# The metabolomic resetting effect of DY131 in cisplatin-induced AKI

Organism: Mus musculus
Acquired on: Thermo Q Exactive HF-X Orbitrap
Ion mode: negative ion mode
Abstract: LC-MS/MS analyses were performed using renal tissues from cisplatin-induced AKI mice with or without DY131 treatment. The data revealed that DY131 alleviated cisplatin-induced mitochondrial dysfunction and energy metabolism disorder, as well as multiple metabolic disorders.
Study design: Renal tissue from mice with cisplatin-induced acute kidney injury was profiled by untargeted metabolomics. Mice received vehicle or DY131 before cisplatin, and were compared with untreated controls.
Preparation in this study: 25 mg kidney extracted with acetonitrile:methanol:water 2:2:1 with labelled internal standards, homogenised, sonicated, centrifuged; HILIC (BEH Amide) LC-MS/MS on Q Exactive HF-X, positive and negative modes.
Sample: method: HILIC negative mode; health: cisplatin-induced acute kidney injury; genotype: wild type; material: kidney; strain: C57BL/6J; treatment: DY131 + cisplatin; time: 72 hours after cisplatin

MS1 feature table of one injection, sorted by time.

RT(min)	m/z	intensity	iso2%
4.77	78.958	1.3e5	-
4.77	95.951	1.1e5	-
4.77	185.056	1.0e5	-
4.77	94.979	1.0e5	-
4.77	191.019	7.9e4	-
4.77	318.112	7.0e4	-
4.77	162.055	3.1e4	-
4.77	325.183	2.5e4	-
4.78	150.041	2.2e5	-
4.78	124.039	7.7e4	-
4.78	114.018	7.3e4	-
4.78	187.097	4.4e4	-
4.78	176.987	4.2e4	-
4.78	91.028	2.9e4	-
4.80	125.899	1.5e5	-
4.80	126.030	7.1e4	-
4.80	172.060	6.5e4	-
4.80	309.170	6.3e4	-
4.80	100.003	3.9e4	-
4.81	278.088	2.4e5	-
4.81	130.496	1.3e5	-
4.81	129.055	8.3e4	-
4.81	108.044	1.9e4	-
4.83	288.076	1.8e5	-
4.84	212.090	2.0e5	-
4.84	166.050	6.1e4	-
4.84	137.035	4.8e4	-
4.86	208.118	2.3e5	-
4.86	267.073	1.8e5	-
4.86	327.192	1.2e5	-
4.86	198.089	1.0e5	-
4.86	86.024	4.3e4	-
4.86	159.029	2.7e4	-
4.86	104.042	2.7e4	-
4.87	206.911	1.0e5	-
4.87	160.923	7.0e4	-
4.89	316.116	5.9e4	-
4.89	227.139	5.1e4	-
4.89	163.024	2.5e4	-
4.90	112.998	8.8e4	-
4.90	143.070	7.2e4	-
4.90	78.958	3.5e4	-
4.92	120.011	2.4e5	-
4.92	131.993	2.1e5	-
4.92	190.995	7.5e4	-
4.92	105.978	6.3e4	-
4.92	96.008	4.4e4	-
4.92	145.007	4.2e4	-
4.93	233.154	1.9e4	-
4.95	304.097	2.6e5	-
4.95	219.977	2.8e4	-
4.96	125.899	1.4e5	-
4.96	299.005	3.4e4	-
4.96	367.104	2.4e4	-
4.96	191.978	2.3e4	-
4.96	149.944	2.2e4	-
4.98	122.975	1.2e5	-
4.98	139.025	8.5e4	-
4.98	127.896	6.9e4	-
4.98	172.957	6.9e4	-
4.98	132.867	5.8e4	-
4.98	314.064	5.6e4	-
4.98	156.066	5.4e4	-
4.98	327.181	5.2e4	-
4.98	230.102	4.0e4	-
4.98	92.024	4.0e4	-
4.98	311.077	2.7e4	-
4.98	80.964	1.7e4	-
4.99	341.083	1.0e5	-
4.99	113.023	8.2e4	-
4.99	110.024	6.6e4	-
4.99	212.090	6.1e4	-
4.99	178.050	5.8e4	-
4.99	206.154	4.7e4	-
4.99	197.042	2.9e4	-
4.99	167.045	2.4e4	-
4.99	160.910	2.2e4	-
4.99	289.079	2.0e4	-
5.01	226.083	1.6e5	-
5.01	126.018	4.7e4	-
5.01	118.040	3.0e4	-
5.02	209.066	2.4e4	-
5.02	446.065	1.8e4	-
5.04	181.047	2.0e5	-
5.04	203.022	8.1e4	-
5.04	244.043	5.5e4	-
5.04	254.015	5.5e4	-
5.06	272.062	1.5e5	-
5.06	202.025	7.1e4	-
5.06	147.945	5.7e4	-
5.06	247.040	2.5e4	-
5.06	192.958	1.9e4	-
5.07	232.118	2.3e5	-
5.07	174.076	3.9e4	-
5.07	269.212	2.5e4	-
5.09	299.072	1.1e5	-
5.09	174.991	1.0e5	-
5.09	74.024	5.8e4	-
5.09	207.050	1.3e4	-
5.10	154.036	4.1e4	-
